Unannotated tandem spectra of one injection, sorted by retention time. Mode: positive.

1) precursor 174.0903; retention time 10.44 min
82.0531 : 2007
92.0373 : 5502
93.0452 : 1389
94.0530 : 1590
95.0607 : 1199
106.0528 : 808
128.1434 : 2624
132.0556 : 948
133.0635 : 4392
134.0713 : 6425
135.0790 : 9882
147.0790 : 892
148.0868 : 859
174.0900 : 9999

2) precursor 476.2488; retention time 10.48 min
83.0504 : 325
85.0773 : 475
111.0456 : 1152
130.1600 : 392
155.0724 : 8798
156.0751 : 328
173.0833 : 2463
200.2372 : 9999
201.2409 : 1867
217.1106 : 2268
389.1866 : 1085
433.2057 : 6689
434.2184 : 1661
476.2539 : 309

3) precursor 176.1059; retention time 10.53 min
82.0531 : 2910
93.0452 : 761
94.0530 : 1731
95.0608 : 2024
108.0685 : 895
120.0557 : 587
122.0714 : 601
134.0713 : 5634
135.0791 : 9999
136.0741 : 675
136.0858 : 1257
153.0895 : 694
161.0820 : 749
176.1057 : 5571

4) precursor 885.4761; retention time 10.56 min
87.0454 : 372
89.0602 : 1032
91.0588 : 520
95.0164 : 649
103.0757 : 9999
104.0802 : 539
133.0860 : 605
147.0491 : 679
147.1015 : 1763
167.0555 : 295
195.0535 : 228
225.0428 : 525
227.0251 : 258
299.0621 : 378

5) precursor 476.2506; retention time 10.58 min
83.0503 : 316
111.0457 : 1277
129.0552 : 368
155.0723 : 9496
156.0750 : 539
173.0830 : 2759
200.2403 : 9999
201.2439 : 2479
213.1510 : 304
217.1101 : 1470
389.1881 : 1313
403.4336 : 373
433.2061 : 6415
434.2191 : 1510

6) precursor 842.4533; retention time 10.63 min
87.0454 : 390
89.0602 : 1135
91.0578 : 469
95.0173 : 649
103.0757 : 9999
104.0790 : 507
117.0927 : 265
133.0863 : 503
147.0473 : 627
147.1035 : 1639
225.0427 : 655
227.0254 : 239
237.0827 : 237
299.0620 : 491

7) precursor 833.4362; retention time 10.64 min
87.0455 : 479
89.0602 : 1355
91.0587 : 611
95.0164 : 872
103.0757 : 9999
104.0792 : 624
133.0859 : 684
145.0697 : 350
147.0492 : 802
147.1014 : 2044
167.0577 : 293
225.0426 : 605
299.0613 : 531
359.0356 : 318

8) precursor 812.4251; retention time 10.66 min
87.0455 : 362
89.0602 : 1098
91.0580 : 539
95.0163 : 660
103.0757 : 9999
104.0802 : 547
133.0877 : 514
145.0698 : 333
147.0491 : 656
147.1035 : 1980
167.0580 : 332
181.0740 : 305
225.0428 : 746
299.0621 : 604

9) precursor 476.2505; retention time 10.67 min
83.0500 : 299
103.0770 : 269
111.0456 : 1412
155.0702 : 9999
156.0757 : 467
173.0691 : 475
173.0808 : 2248
200.2372 : 9403
201.2437 : 1778
217.1073 : 1760
330.2444 : 270
389.1867 : 1149
433.2065 : 7470
434.2119 : 2298

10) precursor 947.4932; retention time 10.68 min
87.0454 : 316
89.0602 : 1133
91.0587 : 355
95.0163 : 795
103.0757 : 9999
104.0804 : 518
117.0926 : 313
133.0877 : 395
147.0471 : 648
147.1015 : 1827
225.0464 : 422
237.0827 : 271
299.0612 : 508
359.0323 : 273

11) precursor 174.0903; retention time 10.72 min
82.0531 : 2251
92.0373 : 5283
93.0453 : 1538
94.0530 : 1350
95.0608 : 1268
107.0608 : 832
111.0556 : 846
128.1434 : 3889
132.0557 : 1135
133.0635 : 4526
134.0714 : 6474
135.0790 : 9818
148.0868 : 1225
174.0900 : 9999

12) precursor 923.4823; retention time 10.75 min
87.0454 : 346
89.0611 : 1089
91.0578 : 538
95.0172 : 511
103.0756 : 9999
104.0789 : 602
133.0875 : 443
145.0690 : 254
147.0474 : 553
147.1033 : 2075
225.0462 : 490
270.3174 : 282
299.0620 : 572
359.0354 : 392

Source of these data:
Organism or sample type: Homo sapiens
Mass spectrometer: Q Exactive
Study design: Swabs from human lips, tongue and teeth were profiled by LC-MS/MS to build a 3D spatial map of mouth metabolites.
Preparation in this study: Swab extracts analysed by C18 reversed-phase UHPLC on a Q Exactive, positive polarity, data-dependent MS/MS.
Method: C18 RP-UHPLC, Q Exactive, positive mode
Material: mouth swab
Title: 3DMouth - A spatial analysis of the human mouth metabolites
